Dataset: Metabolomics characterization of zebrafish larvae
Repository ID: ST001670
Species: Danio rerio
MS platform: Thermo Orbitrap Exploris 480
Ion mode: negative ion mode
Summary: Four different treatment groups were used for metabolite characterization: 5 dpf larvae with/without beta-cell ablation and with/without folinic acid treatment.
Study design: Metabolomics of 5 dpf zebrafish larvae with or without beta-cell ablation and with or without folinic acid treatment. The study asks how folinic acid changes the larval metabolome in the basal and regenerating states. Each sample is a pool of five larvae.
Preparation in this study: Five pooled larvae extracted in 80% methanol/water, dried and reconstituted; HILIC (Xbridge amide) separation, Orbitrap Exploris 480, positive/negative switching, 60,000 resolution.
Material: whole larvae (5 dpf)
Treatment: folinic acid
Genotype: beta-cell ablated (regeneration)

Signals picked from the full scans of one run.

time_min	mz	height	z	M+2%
6.27	343.123	4.3e5	-	-
6.27	85.030	3.4e5	-	-
6.27	199.038	2.6e5	-	-
6.27	279.135	2.4e5	-	-
6.27	178.026	2.4e5	-	-
6.27	221.093	2.1e5	-	-
6.27	250.058	1.8e5	-	-
6.27	119.026	1.4e5	-	-
6.27	266.114	1.0e5	-	-
6.27	286.177	9.9e4	-	-
6.27	255.020	9.2e4	-	-
6.27	481.246	8.8e4	-	-
6.27	330.203	8.1e4	-	-
6.27	762.944	7.7e4	2	-
6.27	350.109	7.5e4	-	-
6.27	278.115	7.4e4	-	-
6.27	151.056	7.4e4	-	-
6.27	360.273	7.3e4	-	-
6.27	180.067	7.2e4	-	-
6.27	888.453	6.6e4	-	-
6.27	234.124	6.1e4	-	-
6.27	371.230	5.5e4	-	-
6.27	395.114	5.4e4	-	-
6.28	96.970	2.5e5	-	-
6.28	317.126	2.0e5	-	-
6.28	180.053	1.9e5	-	-
6.28	251.104	1.8e5	-	-
6.28	474.236	1.2e5	-	-
6.28	734.913	8.7e4	2	-
6.28	394.103	5.9e4	-	-
6.29	227.961	3.8e5	-	-
6.29	373.078	3.6e5	-	-
6.29	95.025	3.1e5	-	-
6.29	134.049	2.5e5	-	-
6.29	215.140	2.2e5	-	-
6.29	385.246	2.2e5	1	-
6.29	257.078	2.0e5	-	-
6.29	316.188	1.2e5	-	-
6.29	108.029	1.1e5	-	-
6.29	227.168	8.5e4	-	-
6.29	164.012	7.9e4	-	-
6.29	279.060	5.7e4	-	-
6.29	265.138	5.3e4	-	-
6.30	242.034	5.4e5	1	-
6.30	720.897	4.8e5	2	-
6.30	119.026	2.9e5	-	-
6.30	272.057	2.2e5	-	-
6.30	195.061	1.6e5	-	-
6.30	320.062	1.2e5	-	-
6.30	160.043	1.1e5	-	-
6.30	177.050	1.1e5	-	-
6.30	292.130	1.1e5	-	-
6.30	388.091	8.7e4	-	-
6.30	158.939	6.0e4	-	-
6.30	302.172	5.9e4	-	-
6.31	405.104	3.1e5	1	-
6.31	229.083	1.1e5	-	-
6.31	887.952	1.1e5	-	-
6.31	197.003	8.2e4	-	-
6.31	200.024	6.1e4	-	-
6.31	534.146	5.3e4	-	-
6.32	272.162	5.2e5	1	-
6.32	247.094	2.6e5	1	-
6.32	121.026	1.8e5	-	-
6.32	210.104	1.6e5	-	-
6.32	287.052	1.5e5	-	-
6.32	308.138	1.1e5	-	-
6.32	728.895	1.0e5	2	-
6.32	256.109	9.2e4	-	-
6.32	290.115	7.6e4	-	-
6.32	304.034	7.2e4	-	-
6.32	374.081	6.8e4	-	-
6.32	253.110	5.5e4	-	-
6.33	134.895	3.7e5	-	-
6.34	85.004	5.4e5	-	-
6.34	123.037	3.5e5	-	-
6.34	161.046	2.5e5	-	-
6.34	387.134	2.4e5	1	-
6.34	179.038	1.3e5	-	-
6.34	73.030	7.8e4	-	-
6.34	121.023	5.8e4	-	-
6.36	252.074	3.1e5	1	12
6.36	189.020	1.8e5	-	-
6.36	339.075	1.3e5	-	-
6.36	887.450	1.2e5	-	-
6.36	401.183	8.7e4	-	-
6.36	281.029	8.7e4	-	-
6.36	341.055	8.5e4	-	-
6.37	203.056	5.7e5	1	-
6.37	305.081	2.4e5	1	-
6.37	206.094	1.2e5	-	-
6.37	357.086	1.2e5	-	-
6.37	527.144	8.0e4	-	-
6.37	281.114	5.9e4	-	-
6.37	189.008	5.8e4	-	-
6.37	197.022	5.4e4	-	-
6.37	162.982	5.4e4	-	-
6.38	119.026	5.0e5	-	-
6.38	103.022	4.7e5	-	-
6.38	260.104	4.6e5	1	-
6.38	240.993	1.1e5	-	-
6.38	75.036	9.0e4	-	-
6.38	261.041	6.5e4	-	-
6.39	441.080	3.3e5	1	34
6.39	325.060	2.2e5	1	-
6.39	319.097	1.2e5	-	-
6.39	203.036	8.7e4	-	-
6.39	219.955	8.2e4	-	-
6.39	218.964	7.6e4	-	-
6.39	178.991	7.6e4	-	-
6.40	297.090	2.6e5	-	-
6.40	264.051	1.3e5	-	-
6.40	221.958	1.2e5	-	-
6.40	202.066	7.7e4	-	-
6.40	283.068	7.4e4	-	-
6.41	235.109	6.4e4	-	-
6.41	296.087	6.0e4	-	-
6.41	309.019	5.0e4	-	-
6.42	201.125	4.1e5	1	-
6.42	231.135	3.4e5	1	-
6.42	280.086	2.5e5	-	-
6.42	173.057	9.2e4	-	-
6.44	203.067	3.9e5	1	-
6.44	116.929	3.3e5	-	-
6.44	136.892	1.2e5	-	-
6.44	223.028	9.6e4	-	-
6.44	287.037	9.0e4	-	-
6.44	304.138	7.2e4	-	-
6.44	212.149	5.9e4	-	-
6.44	243.163	5.8e4	-	-
6.44	287.024	5.1e4	-	-
6.45	124.002	1.8e5	-	-
6.45	255.009	6.2e4	-	-
6.48	187.072	4.9e5	1	-
6.48	132.868	1.3e5	-	-
6.48	299.097	5.7e4	-	-
6.49	346.089	5.7e5	1	-
6.49	276.079	4.6e5	-	-
6.49	281.095	4.6e5	-	-
6.49	290.945	2.7e5	1	-
6.49	196.090	2.7e5	-	-
6.49	115.004	1.8e5	-	-
6.49	295.049	1.6e5	-	-
6.49	300.135	1.5e5	1	-
6.49	274.950	1.3e5	-	-
6.49	134.865	9.7e4	-	-
6.49	244.130	9.6e4	-	-
6.50	93.009	5.2e5	-	-
6.50	313.060	4.6e5	1	-
6.50	142.999	2.7e5	-	-
6.52	88.004	4.3e5	1	-
6.52	174.017	4.0e5	-	-
6.52	121.030	2.8e5	-	-
6.52	109.986	1.1e5	-	-
6.52	271.087	9.0e4	-	-
6.52	236.005	5.4e4	-	-
6.53	254.015	1.8e5	-	-
6.53	280.093	7.1e4	-	-
6.54	96.970	2.0e5	-	-
6.54	271.106	1.9e5	-	-
6.54	123.902	1.5e5	-	-
6.54	151.040	1.3e5	-	-
6.54	218.030	1.2e5	-	-
6.54	125.900	7.8e4	-	-
6.54	172.994	7.7e4	-	-
6.54	112.988	5.8e4	-	-
6.55	76.040	3.0e5	-	-
6.55	133.016	2.4e5	-	-
6.55	127.001	1.8e5	-	-
6.55	226.012	1.8e5	1	39
6.55	376.122	1.3e5	-	-
6.55	186.019	5.2e4	-	-
6.56	217.119	1.1e5	-	-
6.56	758.208	8.0e4	-	-
6.56	164.021	5.3e4	-	-
6.56	155.979	5.1e4	-	-
6.57	387.113	2.9e5	1	-
6.57	160.044	2.0e5	-	-
6.57	355.162	1.5e5	1	-
6.57	258.071	7.4e4	-	-
6.58	502.157	5.6e5	1	5
6.60	223.002	1.1e5	-	-
6.61	210.088	3.0e5	1	-
6.61	233.093	8.0e4	-	-
6.61	304.034	5.2e4	-	-
6.62	152.124	1.1e5	-	-
6.62	159.030	6.1e4	-	-
6.63	273.109	2.4e5	-	-
6.63	188.972	1.3e5	-	-
6.63	91.004	1.0e5	-	-
6.63	443.078	5.7e4	-	-
6.64	139.026	3.1e5	-	-
6.64	271.070	9.8e4	-	-
6.64	173.057	9.1e4	-	-
6.64	419.118	8.6e4	-	-
6.64	304.067	8.4e4	-	-
6.64	358.119	8.0e4	-	-
6.64	144.923	7.7e4	-	-
6.64	183.029	7.2e4	-	-
6.64	285.086	6.7e4	-	-
6.64	441.100	5.3e4	-	-
6.65	201.041	5.5e5	1	-
6.65	116.929	3.4e5	-	-
6.65	127.001	2.3e5	-	-
6.65	299.073	1.4e5	-	-
6.65	154.026	1.0e5	-	-
6.65	219.015	8.3e4	-	-
6.65	318.082	7.5e4	-	-
6.65	216.114	6.4e4	-	-
6.65	344.040	6.4e4	-	-
6.65	173.004	5.8e4	-	-
6.65	226.115	5.6e4	-	-
6.66	294.038	8.8e4	-	-
6.66	105.019	7.8e4	-	-
6.66	462.151	6.1e4	-	-
6.67	88.004	4.1e5	-	-
6.67	473.165	3.0e5	1	-
6.67	415.123	2.5e5	1	-
6.67	100.934	1.2e5	-	-
6.67	290.020	1.1e5	-	-
6.67	495.147	9.7e4	-	-
6.67	157.014	8.5e4	-	-
6.67	204.080	7.0e4	-	-
6.69	237.076	1.4e5	-	-
6.69	201.004	1.4e5	1	-
6.69	202.091	7.0e4	-	-
6.69	225.057	6.5e4	-	-
6.70	93.009	3.7e5	-	-
6.70	243.068	1.7e5	-	-
6.70	173.082	1.1e5	-	-
6.70	386.121	8.4e4	-	-
6.70	248.060	7.4e4	-	-
6.70	423.140	7.1e4	-	-
6.70	98.079	5.6e4	-	-
6.71	147.045	4.0e5	1	-
6.71	172.070	2.3e5	-	-
6.71	146.046	1.9e5	-	-
6.71	174.099	1.7e5	-	-
6.71	232.059	1.7e5	-	-
6.71	195.992	1.6e5	-	-
6.71	272.056	1.6e5	-	-
6.71	260.060	1.5e5	-	-
6.71	159.066	1.5e5	-	-
6.71	169.081	1.4e5	-	-
6.71	233.078	1.2e5	-	-
6.71	246.075	1.2e5	-	-
6.71	714.191	9.5e4	-	-
6.71	152.060	9.2e4	-	-
6.71	190.081	8.1e4	-	-
6.71	351.133	7.7e4	-	-
6.71	215.067	6.9e4	-	-
6.71	171.030	6.6e4	-	-
6.71	518.209	5.8e4	-	-
6.72	301.098	1.8e5	-	-
6.72	302.107	6.3e4	-	-
6.72	192.067	6.2e4	-	-
6.73	171.066	1.2e5	-	-
6.74	147.030	2.9e5	-	-
6.74	517.205	1.7e5	-	-
6.74	172.958	1.4e5	-	-
6.74	201.077	6.9e4	-	-
6.74	314.019	5.7e4	-	-
6.74	164.060	5.5e4	-	-
6.75	194.906	2.3e5	-	-
6.75	227.140	2.0e5	-	-
6.75	242.078	2.0e5	1	-
6.75	254.100	1.8e5	-	-
6.75	108.029	1.7e5	-	-
6.75	178.053	1.2e5	-	-
6.75	317.148	1.2e5	-	-
6.75	236.953	7.0e4	-	-
6.75	227.961	6.5e4	-	-
6.77	268.122	1.1e5	-	-
6.77	208.935	1.1e5	-	-
6.77	317.092	7.3e4	-	-
6.78	103.015	1.2e5	-	-
6.78	271.052	7.4e4	-	-
6.78	202.066	7.2e4	-	-
6.78	242.034	6.7e4	-	-
6.78	196.994	5.3e4	-	-
6.79	101.024	5.2e5	1	-
6.79	226.075	3.9e5	-	-
6.79	269.055	3.0e5	-	-
6.79	283.164	2.0e5	-	-
6.79	346.066	1.6e5	-	-
6.79	137.105	1.5e5	-	-
6.79	297.090	1.2e5	-	-
6.79	188.056	6.1e4	-	-
6.79	404.107	5.3e4	-	-
6.79	250.112	5.3e4	-	-
6.80	93.009	2.9e5	-	-
6.80	105.038	2.7e5	-	-
6.80	152.986	2.4e5	-	-
6.80	212.090	2.4e5	1	-
6.80	282.941	2.0e5	-	-
6.80	158.082	1.6e5	-	-
6.80	149.028	1.1e5	-	-
6.80	274.061	7.3e4	-	-
6.80	195.075	7.1e4	-	-
6.80	255.084	6.4e4	-	-
6.80	131.084	5.9e4	-	-
6.81	313.043	3.5e5	1	-
6.81	318.060	1.3e5	-	-
6.81	254.089	9.7e4	-	-
6.81	187.073	8.7e4	-	-
6.81	288.077	7.6e4	-	-
6.82	320.098	8.8e4	-	-
6.82	528.755	5.9e4	2	-
6.83	202.091	6.1e4	-	-
6.83	194.013	5.1e4	-	-
6.85	88.004	4.0e5	-	-
6.85	364.092	1.1e5	-	-
6.85	124.015	9.4e4	-	-
6.86	357.031	4.2e5	1	-
6.86	168.018	3.7e5	-	-
6.86	426.109	3.1e5	1	-
6.86	183.016	2.1e5	-	-
6.86	266.946	1.8e5	-	-
6.86	166.003	1.8e5	-	-
6.86	334.042	1.4e5	-	-
6.86	122.000	1.3e5	-	-
6.86	381.124	1.2e5	-	-
6.86	373.005	7.1e4	-	-
6.86	353.056	6.5e4	-	-
6.86	249.024	5.9e4	-	-
6.86	235.008	5.6e4	-	-
6.87	425.060	8.3e4	-	-
6.87	333.034	8.2e4	-	-
6.87	455.129	7.1e4	-	-
6.87	424.122	6.4e4	-	-
6.88	187.010	1.6e5	-	-
6.88	187.109	1.3e5	-	-
6.88	359.048	9.2e4	-	-
6.88	217.119	8.6e4	-	-
6.88	286.098	8.5e4	-	-
6.88	450.112	7.8e4	-	-
6.88	208.986	7.7e4	-	-
6.88	411.127	7.3e4	-	-
6.89	173.009	5.8e5	1	-
6.89	105.019	1.3e5	-	-
6.89	521.747	7.3e4	2	-
6.90	76.040	4.1e5	-	-
6.90	210.088	2.1e5	-	-
6.90	369.069	1.9e5	-	-
6.90	179.038	1.4e5	-	-
6.90	119.026	1.4e5	-	-
6.90	179.030	9.5e4	-	-
6.90	289.061	8.8e4	-	-
6.90	311.043	6.7e4	-	-
6.91	220.958	1.1e5	-	-
6.91	473.262	9.5e4	-	-
6.91	130.094	6.9e4	-	-
6.92	117.019	4.0e5	1	-
6.92	123.037	1.5e5	-	-
6.92	130.081	7.0e4	-	-
6.92	459.246	5.3e4	-	-
6.94	76.040	5.0e5	-	-
6.94	295.998	4.2e5	-	-
6.94	333.117	2.7e5	-	-
6.94	103.022	1.5e5	-	-
6.94	119.026	1.4e5	-	-
6.94	253.111	1.1e5	-	-
6.94	175.063	1.1e5	-	-
6.94	340.095	9.8e4	-	-
6.94	496.228	9.8e4	-	-
6.94	388.100	6.2e4	-	-
6.95	164.058	4.7e5	1	-
6.95	429.236	2.8e5	1	-
6.95	317.073	2.0e5	-	-
6.95	110.072	1.9e5	-	-
6.95	278.076	1.5e5	-	-
6.95	318.113	1.3e5	-	-
6.95	386.083	9.7e4	-	-
6.95	420.102	8.6e4	-	-
6.95	259.068	6.1e4	-	-
6.96	415.135	4.3e5	1	-
6.96	208.077	1.3e5	-	-
6.96	431.109	9.4e4	-	-
6.96	375.117	9.0e4	-	-
6.96	471.136	7.6e4	-	-
6.96	354.062	6.7e4	-	-
6.96	114.020	5.1e4	-	-
6.97	449.154	2.9e5	1	-
6.97	110.072	2.5e5	-	-
6.97	242.078	1.9e5	-	-
6.97	93.021	1.5e5	-	-
6.97	264.060	1.4e5	-	-
6.97	145.051	1.2e5	-	-
6.97	376.122	1.1e5	-	-
6.97	297.000	6.2e4	-	-
6.97	161.022	5.3e4	-	-
6.97	485.069	5.3e4	-	-
6.97	338.085	5.3e4	-	-
6.98	332.110	1.6e5	-	-
6.98	99.009	1.2e5	-	-
6.98	147.019	8.1e4	-	-
6.98	278.064	6.4e4	-	-
6.99	152.083	4.5e5	1	-
6.99	236.079	3.8e5	-	-
6.99	206.032	2.4e5	-	-
